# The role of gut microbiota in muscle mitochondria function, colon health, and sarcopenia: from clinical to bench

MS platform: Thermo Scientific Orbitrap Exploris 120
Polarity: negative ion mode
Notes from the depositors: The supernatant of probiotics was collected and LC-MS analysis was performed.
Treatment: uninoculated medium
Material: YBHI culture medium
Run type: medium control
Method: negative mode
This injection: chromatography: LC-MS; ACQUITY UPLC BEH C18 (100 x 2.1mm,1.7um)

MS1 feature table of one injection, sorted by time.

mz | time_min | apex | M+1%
248.1 | 2.32 | 2.3e5 | -
103.0 | 2.33 | 2.8e6 | -
254.1 | 2.33 | 1.0e6 | -
399.2 | 2.33 | 9.0e5 | -
343.1 | 2.33 | 6.3e5 | -
568.3 | 2.33 | 5.7e5 | 32
473.2 | 2.33 | 3.9e5 | -
474.2 | 2.33 | 3.2e5 | -
657.4 | 2.33 | 2.3e5 | -
371.2 | 2.33 | 2.2e5 | -
653.4 | 2.34 | 2.8e6 | 40
199.1 | 2.34 | 1.1e6 | -
389.2 | 2.34 | 1.0e6 | -
675.3 | 2.34 | 2.8e5 | -
691.3 | 2.34 | 2.4e5 | -
437.2 | 2.34 | 2.3e5 | -
513.2 | 2.34 | 1.7e5 | -
605.3 | 2.34 | 1.6e5 | -
528.3 | 2.35 | 1.5e6 | 28
643.4 | 2.35 | 1.4e6 | 37
461.2 | 2.35 | 1.0e6 | -
170.1 | 2.35 | 9.2e5 | -
562.3 | 2.35 | 7.8e5 | 33
536.3 | 2.35 | 6.7e5 | 19
403.3 | 2.35 | 6.2e5 | -
404.2 | 2.35 | 6.2e5 | -
548.3 | 2.35 | 5.4e5 | 31
200.1 | 2.35 | 5.0e5 | -
463.3 | 2.35 | 5.0e5 | -
664.3 | 2.35 | 4.7e5 | 33
495.2 | 2.35 | 4.6e5 | -
505.2 | 2.35 | 4.5e5 | -
457.2 | 2.35 | 4.1e5 | -
169.1 | 2.35 | 3.5e5 | -
329.2 | 2.35 | 2.9e5 | -
198.1 | 2.35 | 2.9e5 | -
381.1 | 2.35 | 2.7e5 | -
157.1 | 2.35 | 2.0e5 | -
715.3 | 2.35 | 1.9e5 | -
282.2 | 2.35 | 1.7e5 | -
685.3 | 2.35 | 1.5e5 | -
436.1 | 2.35 | 1.4e5 | -
576.3 | 2.36 | 3.0e6 | 34
639.3 | 2.36 | 1.1e6 | -
487.2 | 2.36 | 9.3e5 | 20
671.3 | 2.36 | 5.3e5 | 36
541.1 | 2.36 | 5.1e5 | -
167.1 | 2.36 | 3.5e5 | -
100.0 | 2.36 | 2.9e5 | -
522.2 | 2.36 | 2.7e5 | -
211.1 | 2.36 | 2.5e5 | -
295.1 | 2.36 | 2.1e5 | -
481.2 | 2.36 | 1.9e5 | -
634.3 | 2.37 | 2.3e6 | 39
546.3 | 2.37 | 1.5e6 | 29
475.2 | 2.37 | 8.2e5 | -
511.2 | 2.37 | 6.6e5 | -
448.1 | 2.37 | 6.2e5 | -
348.1 | 2.38 | 2.2e6 | 14
188.1 | 2.38 | 2.2e6 | -
629.4 | 2.38 | 1.3e6 | 25
625.3 | 2.38 | 1.0e6 | -
375.2 | 2.38 | 1.0e6 | -
344.2 | 2.38 | 7.4e5 | -
599.3 | 2.38 | 7.4e5 | -
606.2 | 2.38 | 7.3e5 | 28
564.3 | 2.38 | 6.1e5 | -
518.3 | 2.38 | 5.9e5 | -
613.4 | 2.38 | 5.8e5 | 27
659.3 | 2.38 | 5.6e5 | -
624.3 | 2.38 | 3.2e5 | -
433.2 | 2.38 | 3.2e5 | -
144.1 | 2.38 | 2.5e5 | -
728.4 | 2.38 | 1.7e5 | -
346.1 | 2.39 | 2.8e6 | -
242.1 | 2.39 | 2.5e6 | -
390.2 | 2.39 | 9.5e5 | -
626.3 | 2.39 | 7.8e5 | -
212.1 | 2.39 | 4.0e5 | -
603.4 | 2.39 | 3.5e5 | -
633.4 | 2.39 | 3.1e5 | -
663.3 | 2.39 | 3.0e5 | -
195.1 | 2.39 | 2.9e5 | -
352.2 | 2.39 | 2.7e5 | -
336.2 | 2.39 | 2.0e5 | -
126.1 | 2.39 | 1.8e5 | -
465.2 | 2.39 | 1.6e5 | -
173.1 | 2.41 | 2.9e6 | -
590.3 | 2.41 | 8.7e5 | 32
156.1 | 2.41 | 8.3e5 | -
673.4 | 2.41 | 6.0e5 | 41
270.1 | 2.41 | 2.9e5 | -
193.1 | 2.41 | 2.4e5 | -
109.0 | 2.41 | 1.7e5 | -
379.2 | 2.41 | 1.6e5 | -
391.2 | 2.42 | 2.8e6 | 21
177.0 | 2.42 | 1.7e6 | -
376.2 | 2.42 | 1.6e6 | -
272.2 | 2.42 | 1.5e6 | 13
405.2 | 2.42 | 1.1e6 | 17
415.3 | 2.42 | 7.7e5 | -
275.1 | 2.42 | 7.3e5 | 15
534.3 | 2.42 | 6.6e5 | 28
105.0 | 2.42 | 3.8e5 | -
435.2 | 2.42 | 2.9e5 | -
493.3 | 2.42 | 2.3e5 | -
388.2 | 2.42 | 2.3e5 | -
593.3 | 2.42 | 2.1e5 | -
134.0 | 2.42 | 1.6e5 | -
244.1 | 2.42 | 1.5e5 | -
544.3 | 2.43 | 2.5e6 | -
600.2 | 2.43 | 2.1e6 | 39
514.3 | 2.43 | 9.1e5 | -
487.2 | 2.43 | 8.0e5 | -
504.3 | 2.43 | 7.9e5 | -
320.2 | 2.43 | 6.9e5 | -
439.2 | 2.43 | 5.7e5 | -
319.2 | 2.43 | 2.9e5 | -
266.1 | 2.43 | 2.6e5 | -
605.3 | 2.43 | 1.6e5 | -
473.2 | 2.44 | 6.1e5 | -
290.1 | 2.44 | 4.8e5 | -
309.1 | 2.44 | 3.5e5 | -
687.3 | 2.45 | 1.5e6 | 34
477.2 | 2.45 | 1.1e6 | 26
500.3 | 2.45 | 6.8e5 | -
263.1 | 2.45 | 5.7e5 | -
619.3 | 2.45 | 5.4e5 | -
304.1 | 2.45 | 5.4e5 | -
774.4 | 2.45 | 5.1e5 | -
669.3 | 2.45 | 4.9e5 | 32
609.2 | 2.45 | 3.4e5 | -
532.3 | 2.45 | 2.9e5 | -
637.3 | 2.45 | 2.3e5 | -
230.1 | 2.45 | 1.8e5 | -
494.3 | 2.45 | 1.6e5 | -
717.4 | 2.45 | 1.4e5 | -
291.1 | 2.46 | 3.1e6 | 17
519.3 | 2.46 | 1.1e6 | -
170.1 | 2.46 | 7.0e5 | -
469.2 | 2.46 | 5.6e5 | -
199.1 | 2.46 | 5.4e5 | -
585.3 | 2.46 | 4.8e5 | -
604.3 | 2.46 | 3.9e5 | -
677.3 | 2.46 | 3.4e5 | -
200.1 | 2.46 | 3.1e5 | -
247.1 | 2.46 | 3.1e5 | -
608.3 | 2.46 | 1.9e5 | -
566.3 | 2.46 | 1.9e5 | -
554.3 | 2.47 | 1.1e6 | 31
380.2 | 2.47 | 9.6e5 | -
218.1 | 2.47 | 9.1e5 | -
574.3 | 2.47 | 4.3e5 | 42
772.4 | 2.47 | 4.1e5 | 36
419.2 | 2.47 | 3.9e5 | -
285.1 | 2.47 | 3.2e5 | -
669.3 | 2.47 | 3.1e5 | 51
476.3 | 2.47 | 2.4e5 | -
497.3 | 2.47 | 2.3e5 | -
418.2 | 2.47 | 1.6e5 | -
184.1 | 2.48 | 2.4e6 | -
214.1 | 2.48 | 1.4e6 | -
570.3 | 2.48 | 1.2e6 | 23
245.1 | 2.48 | 1.2e6 | -
371.2 | 2.48 | 1.1e6 | -
196.1 | 2.48 | 9.6e5 | -
560.2 | 2.48 | 8.8e5 | 24
503.3 | 2.48 | 5.1e5 | -
283.3 | 2.48 | 3.6e5 | 25
662.3 | 2.48 | 3.6e5 | -
657.3 | 2.48 | 3.4e5 | 43
602.3 | 2.48 | 2.8e5 | -
745.4 | 2.49 | 3.1e6 | 42
429.2 | 2.49 | 2.9e6 | 20
274.1 | 2.49 | 2.0e6 | -
611.3 | 2.49 | 1.8e6 | 29
332.1 | 2.49 | 1.8e6 | -
715.4 | 2.49 | 9.4e5 | 42
479.2 | 2.49 | 7.1e5 | 32
381.1 | 2.49 | 6.5e5 | -
224.1 | 2.49 | 6.1e5 | -
843.5 | 2.49 | 1.9e5 | -
958.5 | 2.49 | 1.8e5 | -
800.5 | 2.50 | 4.4e5 | 47
387.2 | 2.50 | 4.2e5 | -
579.3 | 2.50 | 3.1e5 | 27
675.3 | 2.50 | 1.5e5 | -
193.1 | 2.52 | 2.6e6 | -
88.0 | 2.52 | 2.1e6 | -
299.1 | 2.52 | 2.0e6 | -
223.1 | 2.52 | 1.5e6 | -
255.1 | 2.52 | 1.3e6 | -
767.5 | 2.52 | 9.9e5 | 55
260.1 | 2.52 | 6.7e5 | -
726.4 | 2.52 | 6.2e5 | 39
205.1 | 2.52 | 4.7e5 | -
390.2 | 2.52 | 4.5e5 | -
588.3 | 2.52 | 3.1e5 | 35
465.2 | 2.52 | 2.5e5 | -
635.3 | 2.52 | 2.4e5 | -
789.4 | 2.52 | 1.7e5 | -
190.1 | 2.53 | 2.0e6 | -
563.3 | 2.53 | 9.5e5 | 30
696.4 | 2.53 | 6.3e5 | 58
73.0 | 2.53 | 5.2e5 | -
527.3 | 2.53 | 2.9e5 | -
125.0 | 2.53 | 2.5e5 | -
825.5 | 2.53 | 2.0e5 | -
686.4 | 2.53 | 1.8e5 | -
238.1 | 2.53 | 1.6e5 | -
308.1 | 2.53 | 1.5e5 | -
576.3 | 2.54 | 1.3e6 | -
278.1 | 2.54 | 1.5e5 | -
359.1 | 2.55 | 8.1e5 | -
425.2 | 2.55 | 6.1e5 | -
350.2 | 2.55 | 3.8e5 | -
181.1 | 2.55 | 2.6e5 | -
530.3 | 2.55 | 2.4e5 | -
279.1 | 2.55 | 1.9e5 | -
336.2 | 2.56 | 1.5e6 | 20
313.2 | 2.56 | 1.1e6 | -
514.3 | 2.56 | 1.0e6 | -
334.1 | 2.56 | 6.1e5 | -
98.0 | 2.56 | 5.9e5 | -
256.1 | 2.56 | 4.9e5 | -
414.2 | 2.56 | 4.7e5 | -
265.1 | 2.56 | 4.5e5 | -
682.4 | 2.56 | 3.8e5 | -
597.3 | 2.56 | 3.5e5 | -
659.3 | 2.56 | 3.2e5 | 46
505.2 | 2.56 | 2.7e5 | -
267.1 | 2.56 | 2.5e5 | -
99.0 | 2.56 | 2.3e5 | -
578.3 | 2.56 | 1.5e5 | -
466.2 | 2.57 | 1.5e6 | 18
568.3 | 2.57 | 1.4e6 | 28
503.3 | 2.57 | 1.1e6 | -
269.1 | 2.57 | 8.6e5 | -
671.3 | 2.57 | 2.9e5 | -
713.4 | 2.57 | 1.6e5 | -
387.2 | 2.58 | 2.7e6 | 16
310.1 | 2.58 | 2.4e6 | -
511.3 | 2.58 | 1.9e6 | -
300.2 | 2.58 | 1.8e6 | -
289.1 | 2.58 | 1.4e6 | -
607.3 | 2.58 | 8.7e5 | -
498.3 | 2.58 | 6.7e5 | -
418.2 | 2.58 | 6.2e5 | -
571.3 | 2.58 | 5.9e5 | -
572.3 | 2.58 | 5.7e5 | -
431.2 | 2.59 | 3.1e6 | -
506.3 | 2.59 | 2.1e6 | -
577.3 | 2.59 | 6.3e5 | -
786.4 | 2.59 | 6.1e5 | -
556.3 | 2.59 | 5.2e5 | -
558.3 | 2.59 | 3.9e5 | -
522.2 | 2.59 | 2.0e5 | -
288.2 | 2.60 | 2.8e6 | -
351.1 | 2.60 | 2.2e6 | -
380.2 | 2.60 | 1.9e6 | -
415.2 | 2.60 | 1.9e6 | -
103.0 | 2.60 | 1.7e6 | -
377.2 | 2.60 | 1.6e6 | -
482.2 | 2.60 | 1.3e6 | 22
455.2 | 2.60 | 1.3e6 | -
545.3 | 2.60 | 1.3e6 | 20
85.0 | 2.60 | 8.7e5 | -
676.4 | 2.60 | 5.5e5 | -
244.1 | 2.60 | 5.1e5 | -
309.1 | 2.60 | 3.7e5 | -
645.3 | 2.60 | 3.0e5 | -
471.2 | 2.61 | 3.0e6 | 28
270.1 | 2.61 | 2.7e6 | -
229.1 | 2.61 | 2.1e6 | -
469.3 | 2.61 | 2.0e6 | -
192.1 | 2.61 | 1.8e6 | -
307.1 | 2.61 | 1.7e6 | -
262.1 | 2.61 | 1.5e6 | -
356.1 | 2.61 | 1.5e6 | -
452.2 | 2.61 | 1.4e6 | 38
404.2 | 2.61 | 1.3e6 | -
246.1 | 2.61 | 9.2e5 | -
487.2 | 2.61 | 9.1e5 | -
257.1 | 2.61 | 9.1e5 | -
378.1 | 2.61 | 8.8e5 | -
509.2 | 2.61 | 8.4e5 | -
314.1 | 2.61 | 7.4e5 | -
462.2 | 2.61 | 7.2e5 | -
740.4 | 2.61 | 6.2e5 | -
153.1 | 2.61 | 6.0e5 | -
263.9 | 2.61 | 5.8e5 | -
488.2 | 2.61 | 5.5e5 | -
125.0 | 2.61 | 5.2e5 | -
95.0 | 2.61 | 5.2e5 | -
594.3 | 2.61 | 5.1e5 | -
492.2 | 2.61 | 5.0e5 | -
115.0 | 2.61 | 4.4e5 | -
451.2 | 2.61 | 3.4e5 | -
372.2 | 2.61 | 2.7e5 | -
366.1 | 2.63 | 2.9e6 | -
290.1 | 2.63 | 1.9e6 | -
235.1 | 2.64 | 2.1e6 | -
600.2 | 2.64 | 1.6e6 | 29
526.3 | 2.64 | 1.0e6 | -
358.2 | 2.64 | 8.3e5 | -
172.1 | 2.64 | 5.3e5 | -
362.1 | 2.65 | 2.8e6 | -
253.1 | 2.65 | 1.9e6 | -
389.2 | 2.65 | 1.5e6 | -
74.0 | 2.65 | 8.8e5 | -
393.2 | 2.66 | 2.7e6 | -
295.1 | 2.66 | 2.6e6 | -
375.2 | 2.66 | 2.4e6 | -
499.3 | 2.66 | 2.1e6 | 32
159.1 | 2.66 | 1.7e6 | -
461.2 | 2.66 | 1.7e6 | -
371.2 | 2.66 | 1.4e6 | -
263.1 | 2.66 | 1.3e6 | -
374.1 | 2.66 | 1.3e6 | -
169.1 | 2.66 | 1.2e6 | -
352.2 | 2.66 | 1.1e6 | -
155.1 | 2.66 | 1.1e6 | -
477.3 | 2.66 | 1.1e6 | -
478.2 | 2.66 | 5.6e5 | -
458.3 | 2.66 | 4.4e5 | -
531.3 | 2.67 | 2.9e6 | -
241.1 | 2.67 | 2.9e6 | -
158.1 | 2.67 | 2.8e6 | -
482.3 | 2.67 | 1.9e6 | -
157.1 | 2.67 | 1.3e6 | -
454.3 | 2.67 | 1.1e6 | -
512.3 | 2.67 | 1.1e6 | -
468.2 | 2.67 | 1.0e6 | -
486.2 | 2.67 | 9.7e5 | -
510.3 | 2.67 | 7.4e5 | -
580.3 | 2.67 | 7.0e5 | -
439.2 | 2.67 | 7.0e5 | -
498.3 | 2.67 | 5.4e5 | -
520.3 | 2.67 | 4.7e5 | -
322.1 | 2.68 | 3.0e6 | -
403.2 | 2.68 | 1.9e6 | -
763.5 | 2.68 | 1.8e6 | 43
550.3 | 2.68 | 1.4e6 | -
476.3 | 2.68 | 1.2e6 | -
631.3 | 2.68 | 1.1e6 | -
601.4 | 2.68 | 8.5e5 | -
573.3 | 2.68 | 7.7e5 | -
470.2 | 2.68 | 7.7e5 | -
597.3 | 2.68 | 6.6e5 | -
445.2 | 2.68 | 5.8e5 | -
370.2 | 2.68 | 4.4e5 | -
405.2 | 2.69 | 2.0e6 | -
146.0 | 2.69 | 9.3e5 | -
442.2 | 2.69 | 7.3e5 | -
205.1 | 2.70 | 2.8e6 | -
417.2 | 2.70 | 2.0e6 | 25
277.1 | 2.70 | 1.6e6 | -
546.3 | 2.70 | 1.3e6 | -
181.1 | 2.70 | 7.0e5 | -
365.1 | 2.70 | 6.5e5 | -
171.1 | 2.70 | 5.7e5 | -
627.3 | 2.70 | 4.3e5 | 61
270.1 | 2.71 | 2.0e6 | -
437.2 | 2.71 | 2.0e6 | 35
250.1 | 2.71 | 1.5e6 | -
307.1 | 2.71 | 1.2e6 | -
506.3 | 2.71 | 9.7e5 | -
360.1 | 2.71 | 8.8e5 | -
98.0 | 2.71 | 4.3e5 | -
76.4 | 2.71 | 3.1e5 | -
247.1 | 2.72 | 1.9e6 | -
337.2 | 2.72 | 5.1e5 | -
503.3 | 2.72 | 3.0e5 | -
134.0 | 2.72 | 2.8e5 | -
176.1 | 2.74 | 1.8e6 | -
255.2 | 2.74 | 6.3e5 | -
320.1 | 2.75 | 9.9e5 | -
103.0 | 2.75 | 6.1e5 | -
540.3 | 2.75 | 4.0e5 | -
268.2 | 2.76 | 1.6e6 | -
373.2 | 2.76 | 1.1e6 | -
338.1 | 2.76 | 9.7e5 | -
480.3 | 2.76 | 8.9e5 | 27
260.1 | 2.76 | 8.5e5 | -
377.2 | 2.76 | 6.3e5 | -
247.2 | 2.76 | 6.1e5 | -
249.1 | 2.76 | 4.6e5 | -
423.2 | 2.76 | 3.8e5 | -
553.3 | 2.76 | 2.6e5 | -
406.2 | 2.76 | 1.6e5 | -
435.2 | 2.77 | 2.8e6 | -
261.1 | 2.77 | 2.1e6 | -
88.0 | 2.77 | 1.9e6 | -
376.2 | 2.77 | 1.3e6 | -
283.2 | 2.77 | 7.4e5 | -
181.1 | 2.77 | 7.3e5 | -
447.2 | 2.77 | 7.2e5 | -
407.2 | 2.77 | 5.7e5 | -
233.9 | 2.77 | 5.5e5 | -
438.2 | 2.77 | 4.6e5 | -
